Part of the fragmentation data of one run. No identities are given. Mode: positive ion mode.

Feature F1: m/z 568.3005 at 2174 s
MZ = [100.049, 101.053, 103.042, 104.103, 105.072, 107.083, 110.067, 113.061, 117.051, 121.102, 123.077, 128.031, 128.091, 133.087, 137.061, 143.067, 147.080, 153.058, 177.117, 184.073, 185.073, 187.138, 220.123, 223.108, 226.154, 233.129, 241.130, 251.139, 261.152, 278.126, 283.209, 311.292, 319.189, 325.126, 331.198, 343.207]
h = [100, 13, 4, 3, 2, 6, 3, 3, 6, 5, 5, 3, 3, 15, 3, 5, 3, 3, 7, 22, 3, 5, 4, 3, 3, 6, 3, 3, 3, 4, 4, 3, 3, 6, 3, 2]

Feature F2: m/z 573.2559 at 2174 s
MZ = [101.064, 103.057, 105.071, 109.101, 123.080, 133.093, 143.086, 148.088, 155.074, 173.135, 185.099, 195.115, 197.059, 223.091, 225.138, 237.132, 239.124, 251.143, 253.106, 253.156, 259.119, 265.090, 269.189, 271.119, 272.123, 293.191, 325.129, 325.218, 343.139, 344.141, 485.206, 486.196, 501.233, 502.240, 507.277, 573.254]
h = [1, 1, 8, 1, 2, 1, 1, 1, 1, 2, 1, 1, 1, 1, 1, 1, 1, 2, 2, 1, 1, 1, 1, 6, 1, 1, 2, 1, 33, 8, 1, 1, 15, 6, 1, 100]

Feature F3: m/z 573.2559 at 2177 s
MZ = [102.085, 103.040, 105.069, 107.086, 109.102, 115.074, 121.104, 124.041, 131.073, 137.057, 155.077, 161.100, 171.109, 173.131, 201.127, 211.149, 214.124, 215.080, 225.134, 253.105, 271.117, 281.149, 289.130, 293.228, 325.131, 343.140, 344.142, 345.142, 369.146, 413.184, 485.197, 501.233, 502.236, 503.241, 529.228, 573.255]
h = [1, 1, 4, 1, 2, 1, 1, 1, 1, 1, 1, 1, 1, 1, 1, 1, 1, 1, 2, 2, 5, 1, 2, 1, 3, 39, 5, 2, 1, 1, 1, 13, 6, 2, 1, 100]

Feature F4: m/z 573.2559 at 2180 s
MZ = [102.055, 105.071, 109.101, 115.069, 124.078, 127.074, 135.083, 175.123, 185.142, 187.108, 209.117, 211.111, 239.180, 251.150, 253.105, 253.161, 267.183, 271.120, 281.179, 289.135, 291.177, 315.150, 325.133, 326.130, 343.140, 344.141, 345.140, 485.200, 501.234, 502.241, 503.202, 503.310, 518.252, 573.254]
h = [1, 5, 1, 1, 1, 1, 1, 1, 1, 1, 1, 1, 1, 1, 1, 1, 1, 2, 1, 1, 1, 1, 2, 1, 33, 8, 2, 2, 10, 5, 1, 1, 1, 100]

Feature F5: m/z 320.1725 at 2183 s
MZ = [100.046, 101.058, 125.060, 129.073, 134.098, 135.044, 138.961, 141.075, 142.076, 143.019, 146.067, 147.114, 149.026, 151.881, 160.810, 173.063, 174.902, 174.939, 181.127, 181.196, 182.072, 182.203, 186.910, 186.958, 205.999, 211.058, 219.104, 291.077, 297.068, 303.207, 309.861]
h = [100, 55, 11, 10, 16, 9, 7, 11, 11, 7, 31, 12, 14, 8, 7, 24, 7, 9, 14, 11, 7, 10, 19, 8, 7, 10, 14, 18, 7, 8, 7]

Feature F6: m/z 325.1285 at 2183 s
MZ = [100.050, 105.071, 108.085, 113.022, 113.065, 117.068, 118.019, 119.084, 121.103, 130.083, 132.084, 139.001, 142.071, 146.110, 147.060, 149.097, 151.112, 168.099, 176.158, 176.192, 182.108, 185.810, 187.111, 189.064, 191.101, 195.086, 198.127, 203.081, 209.090, 212.078, 223.093, 234.104, 234.154, 235.068, 252.141, 314.964]
h = [37, 44, 100, 36, 23, 27, 14, 35, 79, 51, 29, 44, 60, 39, 33, 58, 19, 36, 40, 14, 59, 16, 15, 36, 21, 21, 22, 37, 64, 28, 18, 67, 16, 15, 33, 13]

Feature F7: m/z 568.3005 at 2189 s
MZ = [100.049, 101.055, 105.070, 109.104, 121.065, 125.020, 125.059, 133.084, 137.099, 141.070, 143.068, 144.073, 145.108, 147.117, 155.087, 159.113, 177.117, 183.113, 184.072, 187.113, 189.052, 197.129, 203.110, 225.126, 232.117, 254.186, 261.133, 265.183, 283.275, 286.151, 311.136, 325.125, 326.132, 343.063, 413.088, 529.294]
h = [100, 8, 6, 6, 4, 3, 2, 11, 4, 2, 7, 3, 2, 5, 3, 2, 3, 3, 11, 3, 2, 2, 2, 4, 2, 2, 2, 6, 2, 3, 3, 3, 2, 2, 2, 2]

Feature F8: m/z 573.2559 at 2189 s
MZ = [102.068, 121.101, 125.096, 133.106, 143.079, 147.080, 155.088, 181.098, 183.120, 189.126, 199.158, 237.111, 237.164, 241.130, 253.099, 265.159, 269.146, 271.113, 272.117, 281.186, 289.137, 325.127, 331.199, 343.136, 344.140, 345.153, 413.173, 457.206, 485.205, 486.208, 501.235, 502.233, 503.243, 503.305, 531.420, 573.255]
h = [1, 1, 1, 1, 1, 2, 1, 1, 1, 1, 1, 1, 1, 1, 1, 2, 1, 5, 1, 1, 1, 4, 1, 32, 9, 2, 1, 1, 2, 1, 13, 3, 1, 1, 1, 100]

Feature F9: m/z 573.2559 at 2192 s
MZ = [100.047, 101.061, 119.087, 132.089, 133.079, 137.049, 137.096, 161.129, 195.111, 203.178, 220.102, 223.142, 240.141, 244.144, 253.103, 271.114, 271.214, 290.132, 325.125, 326.125, 343.138, 344.142, 345.140, 457.206, 485.193, 501.231, 502.234, 503.232, 573.254]
h = [2, 2, 1, 1, 1, 1, 1, 1, 1, 1, 1, 1, 1, 1, 4, 5, 2, 1, 3, 1, 40, 5, 2, 1, 2, 16, 5, 1, 100]

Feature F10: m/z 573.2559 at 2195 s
MZ = [104.079, 107.089, 115.076, 119.047, 121.107, 124.046, 125.131, 133.103, 145.101, 147.079, 159.118, 164.937, 209.133, 211.149, 236.152, 245.099, 251.136, 251.169, 253.108, 253.191, 255.138, 269.191, 271.115, 283.270, 325.131, 343.137, 344.145, 345.138, 429.211, 430.242, 445.301, 457.217, 485.206, 501.234, 502.240, 573.254]
h = [1, 2, 1, 1, 1, 1, 1, 2, 1, 1, 1, 1, 1, 1, 1, 1, 1, 1, 3, 1, 1, 1, 6, 1, 3, 36, 4, 1, 1, 1, 1, 1, 2, 14, 4, 100]

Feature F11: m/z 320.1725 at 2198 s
MZ = [100.047, 105.077, 107.085, 108.888, 109.069, 109.110, 121.100, 121.141, 123.091, 125.061, 131.080, 132.088, 134.039, 134.084, 148.116, 149.026, 169.070, 170.112, 170.807, 186.239, 196.113, 242.145, 245.119, 253.844, 257.909, 302.168]
h = [100, 11, 23, 5, 26, 8, 6, 6, 8, 10, 5, 8, 24, 11, 13, 18, 4, 6, 4, 4, 8, 7, 6, 4, 4, 4]

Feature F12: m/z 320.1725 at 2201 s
MZ = [100.050, 100.117, 101.050, 105.068, 105.080, 109.061, 109.106, 119.089, 123.094, 125.063, 125.106, 125.164, 131.086, 135.106, 135.129, 150.846, 153.066, 155.081, 163.154, 169.096, 177.046, 185.038, 191.810, 221.097, 235.178, 237.030, 240.097, 284.032, 288.128, 306.097, 313.362]
h = [100, 3, 11, 4, 4, 15, 3, 12, 9, 6, 11, 3, 4, 7, 5, 3, 6, 5, 3, 10, 3, 4, 5, 6, 7, 3, 3, 3, 3, 5, 3]

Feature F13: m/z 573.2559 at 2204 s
MZ = [101.059, 102.068, 103.035, 105.071, 109.103, 111.046, 111.080, 123.075, 131.083, 133.100, 156.081, 173.135, 187.108, 194.089, 197.089, 197.129, 217.161, 253.107, 255.169, 265.198, 271.115, 271.209, 272.121, 289.119, 291.210, 325.130, 343.138, 344.140, 345.148, 370.187, 457.202, 486.217, 501.235, 502.237, 503.229, 573.256]
h = [1, 1, 1, 1, 3, 1, 1, 1, 1, 1, 1, 1, 1, 1, 1, 1, 1, 3, 1, 1, 5, 1, 1, 1, 1, 3, 28, 8, 2, 1, 1, 1, 14, 5, 2, 100]

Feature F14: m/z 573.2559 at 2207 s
MZ = [103.039, 107.089, 109.101, 113.058, 119.083, 133.086, 147.114, 156.094, 158.072, 171.114, 183.116, 187.107, 203.178, 205.157, 227.085, 239.096, 239.162, 249.160, 253.105, 255.120, 261.149, 271.116, 277.181, 287.172, 325.125, 326.125, 342.991, 343.138, 344.141, 345.141, 413.178, 485.200, 501.232, 502.231, 503.232, 573.255]
h = [1, 2, 1, 1, 1, 2, 1, 1, 1, 1, 1, 1, 1, 1, 1, 1, 1, 1, 4, 1, 1, 5, 1, 1, 6, 1, 1, 31, 8, 1, 1, 2, 18, 4, 2, 100]

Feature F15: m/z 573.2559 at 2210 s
MZ = [105.067, 109.102, 115.078, 121.105, 123.045, 129.055, 133.086, 145.099, 147.121, 157.098, 171.106, 177.044, 185.132, 197.134, 211.148, 212.122, 251.185, 253.098, 253.165, 255.109, 255.169, 269.188, 271.116, 289.130, 325.129, 343.137, 344.141, 391.269, 395.185, 429.206, 485.199, 501.234, 502.240, 503.241, 561.347, 573.254]
h = [1, 2, 1, 1, 1, 2, 2, 2, 1, 1, 2, 1, 1, 1, 1, 1, 1, 1, 1, 1, 1, 1, 4, 2, 3, 36, 6, 1, 1, 1, 3, 19, 7, 1, 1, 100]

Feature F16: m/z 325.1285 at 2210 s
MZ = [100.080, 107.080, 109.065, 109.103, 111.043, 113.080, 115.049, 119.098, 121.064, 125.063, 125.091, 131.081, 132.056, 133.109, 141.068, 142.078, 142.110, 145.101, 145.126, 157.980, 172.121, 174.122, 181.070, 195.075, 207.122, 209.137, 218.080, 229.149, 230.778, 240.180, 251.141, 253.077, 282.157, 290.765, 299.304, 325.128]
h = [45, 65, 14, 33, 42, 51, 44, 21, 100, 15, 12, 9, 42, 13, 14, 38, 11, 21, 15, 10, 58, 8, 51, 18, 17, 25, 11, 11, 13, 15, 11, 45, 20, 12, 8, 36]

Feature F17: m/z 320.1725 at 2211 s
MZ = [100.048, 101.082, 102.114, 109.097, 119.083, 121.935, 123.073, 125.056, 131.082, 133.095, 143.088, 144.087, 144.178, 147.115, 148.040, 152.138, 156.056, 161.112, 162.904, 162.941, 167.083, 169.109, 170.113, 177.905, 195.113, 202.090, 202.126, 217.117, 217.150, 231.893, 251.252, 251.953, 265.209, 287.916]
h = [100, 19, 6, 11, 16, 27, 19, 11, 23, 12, 30, 36, 6, 43, 23, 6, 36, 11, 35, 15, 43, 24, 6, 6, 15, 12, 7, 7, 11, 8, 6, 5, 9, 8]

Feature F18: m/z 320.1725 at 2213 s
MZ = [100.048, 100.117, 100.886, 101.051, 105.069, 107.085, 109.065, 113.000, 123.080, 125.060, 125.145, 127.038, 132.064, 136.018, 145.105, 167.069, 167.895, 171.113, 173.943, 175.039, 180.139, 181.101, 201.139, 219.969, 252.077, 266.044, 276.958, 295.915, 301.710]
h = [100, 12, 5, 24, 20, 40, 8, 10, 9, 26, 5, 9, 4, 7, 5, 4, 4, 20, 4, 16, 5, 6, 7, 4, 10, 4, 4, 4, 4]

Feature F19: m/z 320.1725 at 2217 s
MZ = [100.046, 100.133, 100.909, 112.072, 123.117, 125.060, 133.096, 137.093, 142.076, 144.103, 147.081, 149.097, 158.106, 167.081, 181.070, 185.022, 206.103, 210.147, 228.282, 234.064, 235.102, 248.177, 248.247, 261.087, 290.137, 291.129, 308.262, 313.864]
h = [100, 6, 4, 16, 3, 15, 13, 23, 4, 8, 12, 19, 6, 9, 18, 2, 6, 3, 2, 20, 6, 8, 3, 28, 5, 3, 3, 4]

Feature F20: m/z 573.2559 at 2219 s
MZ = [100.052, 109.064, 133.088, 138.023, 154.097, 157.102, 161.099, 203.167, 205.109, 225.062, 231.132, 237.109, 237.155, 241.189, 253.108, 253.192, 254.102, 271.115, 272.122, 309.224, 312.111, 325.128, 326.132, 343.137, 344.144, 413.181, 429.207, 433.238, 457.192, 458.199, 485.203, 501.233, 502.233, 503.231, 517.230, 573.254]
h = [1, 1, 1, 1, 1, 1, 1, 1, 1, 1, 1, 1, 1, 1, 1, 1, 1, 6, 1, 1, 1, 3, 1, 29, 5, 1, 1, 1, 1, 1, 2, 13, 5, 1, 1, 100]

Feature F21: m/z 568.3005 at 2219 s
MZ = [100.048, 101.053, 102.066, 105.074, 107.084, 109.104, 113.059, 117.086, 119.085, 121.096, 123.058, 125.061, 129.073, 131.081, 133.086, 135.084, 135.116, 137.088, 138.087, 149.056, 161.131, 184.072, 185.094, 187.112, 197.092, 205.120, 209.118, 215.105, 255.215, 265.187, 284.276, 297.160, 325.120, 327.221, 409.058, 481.326]
h = [100, 18, 2, 3, 5, 4, 3, 2, 3, 3, 4, 2, 3, 4, 9, 5, 3, 4, 3, 2, 5, 3, 2, 5, 4, 3, 3, 3, 3, 2, 2, 3, 4, 3, 11, 3]

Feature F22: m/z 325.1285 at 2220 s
MZ = [107.086, 109.099, 119.087, 119.968, 122.018, 131.084, 133.066, 135.079, 136.090, 141.084, 145.106, 147.044, 147.080, 151.075, 154.092, 157.065, 163.075, 163.112, 165.063, 165.102, 166.077, 169.064, 169.100, 180.094, 180.148, 180.195, 183.124, 186.083, 186.227, 199.162, 242.161, 253.174, 256.099, 256.256, 263.891]
h = [9, 42, 32, 9, 9, 13, 11, 29, 35, 47, 55, 29, 18, 12, 14, 100, 38, 15, 22, 10, 20, 24, 20, 36, 14, 23, 10, 10, 11, 9, 11, 25, 27, 15, 12]

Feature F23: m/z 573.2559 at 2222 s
MZ = [100.048, 105.069, 106.069, 109.100, 111.050, 122.095, 123.080, 133.095, 147.108, 159.115, 167.066, 183.118, 197.101, 213.127, 213.159, 253.105, 269.189, 271.113, 272.112, 290.129, 322.258, 325.130, 326.130, 343.140, 344.139, 345.142, 369.145, 429.219, 457.215, 485.199, 487.192, 501.235, 502.240, 503.230, 555.406, 573.256]
h = [2, 2, 1, 2, 1, 1, 2, 2, 1, 2, 1, 1, 1, 2, 1, 2, 2, 6, 2, 1, 1, 2, 1, 31, 7, 1, 1, 1, 1, 3, 1, 15, 5, 1, 1, 100]

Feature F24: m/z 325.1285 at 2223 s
MZ = [100.047, 105.068, 107.086, 109.063, 110.107, 114.090, 129.073, 135.056, 144.064, 146.094, 155.121, 163.187, 169.097, 173.169, 179.087, 180.082, 180.134, 181.095, 211.109, 216.018, 226.835, 229.815, 238.106, 252.034, 253.104, 281.155]
h = [67, 48, 54, 100, 76, 69, 10, 16, 19, 34, 14, 15, 52, 19, 27, 30, 12, 26, 16, 8, 10, 10, 14, 23, 12, 12]

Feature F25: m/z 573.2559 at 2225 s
MZ = [101.066, 107.093, 109.102, 111.044, 121.101, 159.114, 171.115, 185.090, 187.112, 189.090, 200.112, 206.077, 209.129, 237.150, 244.122, 253.106, 254.118, 255.119, 267.129, 271.117, 289.128, 325.132, 325.209, 326.112, 343.138, 344.141, 345.142, 429.182, 457.203, 485.202, 486.206, 501.236, 502.238, 531.252, 573.255]
h = [1, 1, 1, 1, 1, 1, 1, 1, 1, 1, 1, 1, 1, 1, 1, 4, 1, 1, 1, 5, 1, 3, 1, 1, 33, 9, 1, 1, 1, 2, 1, 14, 6, 1, 100]

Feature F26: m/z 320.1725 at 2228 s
MZ = [100.047, 101.047, 105.073, 107.074, 119.081, 122.096, 125.065, 127.020, 131.082, 156.082, 158.108, 171.107, 182.067, 191.104, 192.052, 196.095, 197.100, 198.103, 215.090, 221.093, 224.124, 237.171, 279.755, 307.342, 314.099]
h = [100, 13, 5, 11, 13, 11, 17, 13, 3, 4, 9, 5, 5, 3, 4, 3, 8, 6, 5, 12, 4, 5, 3, 7, 4]

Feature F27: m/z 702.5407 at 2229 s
MZ = [101.020, 103.075, 115.074, 117.093, 125.003, 125.096, 132.077, 133.087, 134.087, 135.090, 146.066, 149.130, 177.114, 178.108, 184.074, 185.078, 209.032, 223.066, 227.201, 252.181, 255.122, 266.997, 267.998, 281.049, 282.053, 290.155, 307.169, 319.228, 341.015, 342.023, 343.019, 347.183, 355.073, 356.085, 502.481, 673.344]
h = [4, 3, 5, 6, 3, 3, 3, 100, 17, 3, 3, 3, 12, 3, 91, 11, 4, 6, 5, 3, 4, 9, 5, 6, 6, 4, 4, 3, 6, 5, 4, 3, 5, 3, 3, 3]

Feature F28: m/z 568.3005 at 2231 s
MZ = [100.048, 101.052, 107.087, 111.080, 113.064, 116.080, 119.086, 127.045, 133.086, 137.134, 143.078, 144.089, 147.116, 159.077, 159.111, 165.123, 171.085, 172.115, 177.115, 181.098, 183.131, 187.111, 195.079, 213.154, 243.143, 247.156, 249.162, 253.091, 287.170, 293.182, 316.264, 325.135, 326.131, 329.200, 341.317, 352.285]
h = [100, 12, 6, 4, 4, 5, 6, 4, 50, 3, 8, 4, 6, 4, 3, 3, 4, 3, 4, 3, 3, 4, 4, 3, 3, 3, 3, 4, 3, 3, 3, 4, 3, 4, 4, 3]

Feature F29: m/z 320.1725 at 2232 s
MZ = [100.048, 101.049, 102.981, 111.074, 112.041, 112.070, 121.100, 125.054, 126.045, 131.080, 133.108, 137.028, 149.031, 150.157, 154.069, 157.105, 162.064, 165.090, 168.092, 191.819, 193.815, 194.070, 194.109, 195.836, 209.133, 244.179, 252.767, 286.188, 304.369]
h = [100, 18, 16, 17, 5, 4, 3, 8, 15, 6, 4, 3, 6, 3, 12, 5, 3, 3, 11, 3, 3, 9, 3, 3, 10, 3, 3, 3, 4]

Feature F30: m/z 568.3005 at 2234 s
MZ = [100.048, 100.127, 101.049, 105.073, 111.042, 113.064, 117.086, 121.108, 125.065, 126.096, 131.074, 133.086, 139.121, 143.073, 153.054, 159.118, 161.129, 166.063, 167.100, 171.110, 175.107, 199.111, 201.125, 221.136, 223.108, 249.169, 274.137, 325.127, 329.181, 338.214, 343.134]
h = [100, 3, 12, 2, 3, 5, 3, 2, 3, 2, 2, 68, 3, 8, 3, 5, 2, 2, 5, 2, 2, 3, 3, 3, 3, 3, 3, 3, 2, 2, 2]

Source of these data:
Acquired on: 6530 QTOF
This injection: run type: blank
Study: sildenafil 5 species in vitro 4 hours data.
